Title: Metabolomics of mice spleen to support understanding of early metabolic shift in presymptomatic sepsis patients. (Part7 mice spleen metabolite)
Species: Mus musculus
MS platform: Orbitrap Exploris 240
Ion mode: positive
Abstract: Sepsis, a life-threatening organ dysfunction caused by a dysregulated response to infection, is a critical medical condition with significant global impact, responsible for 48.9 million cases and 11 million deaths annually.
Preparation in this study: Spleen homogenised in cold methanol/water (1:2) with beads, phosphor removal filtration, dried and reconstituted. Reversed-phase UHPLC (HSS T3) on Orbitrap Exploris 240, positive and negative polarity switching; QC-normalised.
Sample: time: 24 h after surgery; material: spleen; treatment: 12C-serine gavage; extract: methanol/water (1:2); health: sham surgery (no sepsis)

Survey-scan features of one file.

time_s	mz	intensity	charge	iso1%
399	674.321	1.6e6	2	68
399	642.373	1.4e6	2	75
399	73.704	9.5e5	-	-
399	690.289	9.2e5	2	55
399	631.593	7.4e5	2	122
399	73.760	7.3e5	-	-
399	753.864	5.2e5	-	-
399	879.509	5.1e5	-	-
399	754.009	5.1e5	-	-
399	662.345	5.0e5	3	74
399	754.295	4.5e5	-	-
399	698.848	4.0e5	2	88
399	689.786	3.8e5	-	-
399	701.280	3.8e5	-	-
399	612.645	3.5e5	-	-
399	521.782	3.4e5	-	-
399	771.159	3.3e5	-	-
399	771.303	3.1e5	-	-
399	888.008	3.0e5	-	-
399	906.157	2.8e5	3	104
399	73.816	2.8e5	-	-
399	781.871	2.7e5	-	-
399	914.187	2.7e5	-	-
399	914.353	2.5e5	-	-
399	460.529	2.3e5	-	-
399	761.150	2.0e5	-	-
399	783.447	2.0e5	-	-
399	659.757	1.8e5	-	-
399	116.986	1.7e5	-	-
399	761.010	1.7e5	-	-
399	73.703	1.6e5	-	-
399	760.865	1.6e5	-	-
399	685.311	1.6e5	-	-
400	308.160	1.6e6	-	-
400	213.160	1.3e6	-	-
400	631.844	1.1e6	-	-
400	375.202	8.6e5	-	-
400	486.292	8.2e5	-	-
400	290.150	8.0e5	-	-
400	143.118	5.9e5	-	-
400	430.302	5.5e5	-	-
400	841.789	5.3e5	3	123
400	382.245	4.9e5	-	-
400	171.113	4.5e5	-	-
400	632.346	4.0e5	-	-
400	575.778	3.6e5	-	-
400	899.851	2.8e5	-	-
400	899.350	2.4e5	3	143
400	659.883	2.2e5	-	-
400	679.870	2.2e5	-	-
400	700.776	1.8e5	-	-
401	813.679	1.8e6	1	62
401	718.615	1.6e6	-	-
401	956.816	1.3e6	3	146
401	918.473	8.5e5	3	177
401	566.275	6.4e5	2	39
401	720.145	4.3e5	-	-
401	534.312	4.1e5	-	-
401	719.895	2.8e5	-	-
401	198.160	2.8e5	-	-
401	510.328	2.0e5	-	-
401	689.107	1.8e6	2	121
401	435.259	1.3e6	-	-
401	267.134	1.1e6	-	-
401	160.075	9.6e5	-	-
401	710.906	8.8e5	2	79
401	185.128	7.9e5	-	-
401	609.656	7.0e5	3	96
401	157.133	6.1e5	-	-
401	651.545	5.6e5	-	-
401	651.344	4.0e5	-	-
401	590.969	3.6e5	-	-
401	723.608	2.0e5	-	-
401	827.410	1.9e5	-	-
401	630.359	1.8e5	-	-
402	480.251	1.1e6	2	46
402	255.110	5.4e5	-	-
402	788.749	4.0e5	3	102
402	332.218	3.8e5	-	-
402	592.314	3.7e5	-	-
402	592.063	3.6e5	-	-
402	749.408	2.7e5	-	-
402	776.407	1.6e5	-	-
403	788.909	1.1e6	2	113
403	664.105	7.4e5	-	-
403	412.209	3.8e5	-	-
403	336.138	3.5e5	-	-
403	267.180	3.2e5	-	-
403	664.606	2.7e5	-	-
403	885.138	2.7e5	-	-
403	165.091	2.0e5	-	-
403	768.760	1.7e5	-	-
403	397.184	1.7e5	-	-
403	257.149	1.4e6	1	10
403	275.160	1.1e6	-	-
403	237.123	7.9e5	-	-
403	275.113	7.7e5	1	14
403	628.664	7.6e5	3	106
403	582.786	7.3e5	2	52
403	259.105	7.2e5	-	-
403	817.685	5.9e5	-	-
403	419.209	4.4e5	-	-
403	799.674	3.4e5	-	-
403	654.149	3.4e5	-	-
403	654.348	3.4e5	-	-
403	817.184	3.4e5	-	-
403	527.314	2.8e5	-	-
403	285.121	2.3e5	-	-
403	73.065	2.2e5	-	-
403	601.352	2.1e5	-	-
403	229.155	2.0e5	-	-
403	799.423	1.9e5	2	156
403	309.181	1.9e5	-	-
404	400.184	7.7e5	-	-
404	817.433	6.1e5	2	60
404	318.181	6.0e5	-	-
404	186.149	5.0e5	-	-
404	315.105	4.9e5	-	-
404	407.265	4.8e5	1	17
404	357.214	3.6e5	2	32
404	473.279	2.6e5	2	48
404	551.320	2.2e5	-	-
404	713.422	2.0e5	-	-
404	240.181	1.8e5	-	-
404	653.947	1.8e5	-	-
405	649.380	9.3e5	2	75
405	490.246	8.3e5	2	48
405	206.154	4.8e5	-	-
405	283.126	3.7e5	-	-
405	306.191	3.2e5	-	-
405	143.107	1.9e5	-	-
405	251.139	1.6e6	1	14
405	243.170	1.3e6	-	-
405	273.121	6.8e5	-	-
405	340.259	5.8e5	-	-
405	132.102	3.2e5	-	-
405	123.117	2.8e5	-	-
405	460.275	2.3e5	-	-
405	474.941	2.1e5	3	98
405	164.074	2.0e5	-	-
405	302.150	2.0e5	-	-
405	209.115	1.6e5	-	-
406	485.308	1.1e6	2	50
406	490.290	5.4e5	2	59
406	331.650	4.9e5	-	-
406	310.150	3.7e5	-	-
406	158.081	2.7e5	-	-
406	662.293	2.0e5	-	-
406	796.803	1.6e5	-	-
407	564.359	1.8e6	1	22
407	605.406	9.9e5	2	65
407	528.790	8.7e5	2	56
407	401.276	5.8e5	1	16
407	233.102	4.3e5	-	-
407	291.134	3.7e5	-	-
407	309.145	3.6e5	-	-
407	319.106	3.0e5	-	-
407	117.091	2.1e5	-	-
407	293.123	2.1e5	-	-
407	362.208	1.7e5	-	-
407	355.138	7.3e5	-	-
407	333.156	6.6e5	-	-
407	444.277	5.9e5	2	49
407	413.276	4.2e5	-	-
407	435.257	3.3e5	-	-
407	215.125	2.7e5	-	-
407	546.647	2.2e5	3	94
408	572.814	1.1e6	2	56
408	347.171	4.6e5	-	-
408	527.753	4.3e5	2	69
408	193.143	4.1e5	-	-
408	483.964	3.4e5	3	75
408	423.258	1.8e5	-	-
408	88.022	1.8e5	-	-
409	330.239	1.2e6	1	16
409	295.129	6.6e5	-	-
409	299.137	4.2e5	-	-
409	387.297	4.0e5	-	-
409	795.917	2.4e5	2	118
409	352.221	2.2e5	-	-
409	188.093	1.9e5	-	-
409	328.233	1.6e5	-	-
409	318.181	1.2e6	1	19
409	415.303	7.6e5	-	-
409	660.602	4.4e5	2	41
409	679.876	4.2e5	2	85
409	772.399	4.0e5	-	-
409	660.351	3.1e5	2	110
409	817.184	2.9e5	-	-
409	772.198	2.7e5	-	-
409	817.327	2.7e5	-	-
409	772.598	2.4e5	-	-
409	817.471	2.1e5	-	-
409	683.911	1.8e5	2	97
409	713.051	1.8e5	3	73
409	817.041	1.6e5	-	-
409	359.229	1.6e5	-	-
410	249.127	1.7e6	1	12
410	608.385	1.1e6	1	32
410	316.223	4.2e5	-	-
410	271.108	3.4e5	-	-
410	573.283	3.2e5	2	72
410	504.302	3.1e5	-	-
410	612.106	2.9e5	-	-
410	611.855	2.3e5	2	76
410	304.696	2.2e5	-	-
410	595.641	2.2e5	3	119
410	350.207	2.1e5	-	-
410	372.189	2.1e5	-	-
410	834.623	1.9e5	-	-
410	332.218	1.9e5	-	-
410	433.244	1.6e5	-	-
411	210.110	1.7e6	-	-
411	188.128	8.4e5	-	-
411	605.120	6.4e5	-	-
411	905.510	6.0e5	2	108
411	605.320	4.9e5	-	-
411	761.643	3.8e5	-	-
411	611.336	3.6e5	3	115
411	605.521	3.5e5	-	-
411	769.623	3.3e5	-	-
411	604.919	3.2e5	-	-
411	153.091	3.0e5	-	-
411	67.113	2.9e5	-	-
411	152.107	2.9e5	-	-
411	125.096	2.6e5	-	-
411	453.509	2.5e5	-	-
411	442.763	2.4e5	-	-
411	202.144	2.4e5	-	-
411	761.393	2.3e5	2	126
411	379.095	2.1e5	-	-
411	211.133	2.0e5	-	-
411	120.081	2.0e5	-	-
411	621.982	1.8e5	3	108
411	135.080	1.7e5	-	-
411	142.123	1.6e5	-	-
411	602.259	1.5e6	1	36
411	290.150	6.3e5	-	-
411	709.372	4.9e5	2	110
411	500.356	4.0e5	-	-
411	232.154	3.2e5	-	-
411	302.207	2.7e5	-	-
411	214.144	1.9e5	-	-
412	226.141	1.2e6	1	10
412	155.107	1.1e6	-	-
412	342.239	7.7e5	-	-
412	487.259	6.5e5	2	54
412	709.623	5.8e5	2	45
412	173.117	5.7e5	-	-
412	675.327	5.6e5	2	86
412	109.101	4.1e5	-	-
412	744.227	3.7e5	-	-
412	692.862	3.7e5	-	-
412	683.729	3.1e5	3	105
412	744.026	3.0e5	-	-
412	600.348	2.8e5	-	-
412	623.318	2.6e5	3	120
412	692.612	2.6e5	2	108
412	744.427	2.3e5	-	-
412	186.149	1.8e5	-	-
413	194.115	9.5e5	-	-
413	656.046	7.3e5	-	-
413	652.412	7.0e5	1	35
413	655.879	6.1e5	3	98
413	786.852	3.9e5	-	-
413	326.709	3.8e5	-	-
413	787.053	3.8e5	-	-
413	787.253	3.5e5	-	-
413	656.379	2.8e5	-	-
413	650.144	2.3e5	-	-
413	335.223	2.3e5	-	-
413	774.158	1.6e6	-	-
413	316.166	1.3e6	-	-
413	773.657	1.0e6	1	45
413	774.409	8.6e5	-	-
413	619.528	4.8e5	-	-
413	619.326	4.2e5	-	-
413	619.127	3.9e5	-	-
413	564.642	3.5e5	3	90
413	619.728	3.4e5	-	-
413	364.224	2.6e5	-	-
413	846.460	2.5e5	2	88
413	372.259	1.7e5	-	-
414	200.128	1.6e6	1	11
414	547.266	5.8e5	-	-
414	140.107	4.0e5	-	-
414	241.068	3.4e5	-	-
414	727.633	2.7e5	-	-
414	686.884	2.4e5	2	112
414	676.334	2.3e5	-	-
414	718.608	1.6e5	-	-
414	112.112	1.6e5	-	-
415	331.163	7.2e5	-	-
415	564.282	5.6e5	-	-
415	348.723	4.4e5	-	-
415	357.236	4.3e5	-	-
415	386.238	3.0e5	-	-
415	740.452	2.3e5	2	81
415	727.381	2.3e5	-	-
415	548.328	1.8e5	3	143
415	608.681	1.4e6	3	100
415	283.142	1.3e6	-	-
415	72.081	6.5e5	-	-
415	696.438	5.3e5	-	-
415	589.290	4.2e5	-	-
415	173.081	3.4e5	-	-
415	658.383	2.9e5	-	-
415	718.409	2.7e5	-	-
415	185.165	2.3e5	-	-
416	865.835	1.6e6	-	-
416	865.434	1.5e6	1	14
416	318.181	1.5e6	1	18
416	842.428	1.1e6	-	-
416	866.035	9.9e5	-	-
416	848.028	7.5e5	-	-
416	848.228	7.5e5	-	-
416	848.428	7.2e5	-	-
416	825.023	6.5e5	-	-
416	825.223	6.5e5	-	-
416	731.724	6.3e5	3	112
416	865.235	6.3e5	-	-
416	721.364	5.8e5	3	113
416	866.238	5.6e5	-	-
416	825.424	5.4e5	-	-
416	843.231	5.3e5	-	-
416	687.687	3.9e5	-	-
416	848.629	3.8e5	-	-
416	848.831	3.4e5	-	-
416	707.026	3.2e5	-	-
416	847.827	3.1e5	-	-
416	824.822	3.0e5	-	-
416	687.055	2.7e5	3	98
416	707.193	2.6e5	-	-
416	679.345	2.5e5	-	-
416	701.326	2.4e5	-	-
416	413.098	2.2e5	-	-
416	639.699	1.8e5	-	-
416	680.347	1.8e5	-	-
416	373.245	1.7e5	-	-
417	343.165	1.7e6	-	-
417	842.630	1.5e6	-	-
417	842.830	1.3e6	-	-
417	276.180	1.2e6	-	-
417	766.925	1.1e6	-	-
417	767.175	8.5e5	-	-
417	613.942	8.0e5	-	-
417	613.742	8.0e5	-	-
417	843.030	7.0e5	-	-
417	721.530	6.6e5	3	87
417	842.230	5.1e5	-	-
417	702.360	4.7e5	-	-
417	702.191	4.5e5	3	82
417	766.674	4.5e5	-	-
417	767.427	4.3e5	-	-
417	613.541	4.2e5	-	-
417	370.736	3.8e5	2	38
417	614.343	2.8e5	-	-
417	498.804	2.1e5	-	-
417	511.786	1.9e5	-	-
417	784.655	1.5e6	2	131
417	607.722	1.3e6	-	-
417	750.862	1.2e6	2	95
417	608.324	1.1e6	-	-
417	379.249	6.3e5	2	41
417	500.910	6.1e5	3	86
417	294.179	5.8e5	-	-
417	765.148	5.1e5	2	48
417	227.175	4.8e5	-	-
417	608.525	4.0e5	-	-
417	773.131	3.8e5	-	-
417	764.896	3.7e5	2	128
417	740.464	3.2e5	-	-
417	478.266	3.0e5	-	-
417	772.879	2.6e5	-	-
417	628.326	2.6e5	-	-
418	180.102	7.9e5	-	-
418	529.921	7.9e5	3	80
418	933.522	4.8e5	-	-
418	453.344	4.1e5	-	-
418	933.287	4.1e5	-	-
418	933.349	4.0e5	-	-
418	570.904	3.3e5	-	-
418	115.075	3.3e5	-	-
418	317.126	2.7e5	-	-
418	182.190	2.1e5	-	-
419	415.292	1.6e6	-	-
419	536.338	1.4e6	2	59
419	713.127	1.0e6	2	50
419	247.111	9.8e5	-	-
419	437.274	8.2e5	-	-
419	712.876	7.6e5	2	102
419	219.063	6.9e5	-	-
419	682.336	4.0e5	-	-
419	933.228	4.0e5	-	-
419	570.703	3.5e5	-	-
419	933.407	3.4e5	-	-
419	933.581	3.3e5	-	-
419	933.462	3.3e5	-	-
419	430.265	2.2e5	-	-
419	777.411	1.0e6	2	54
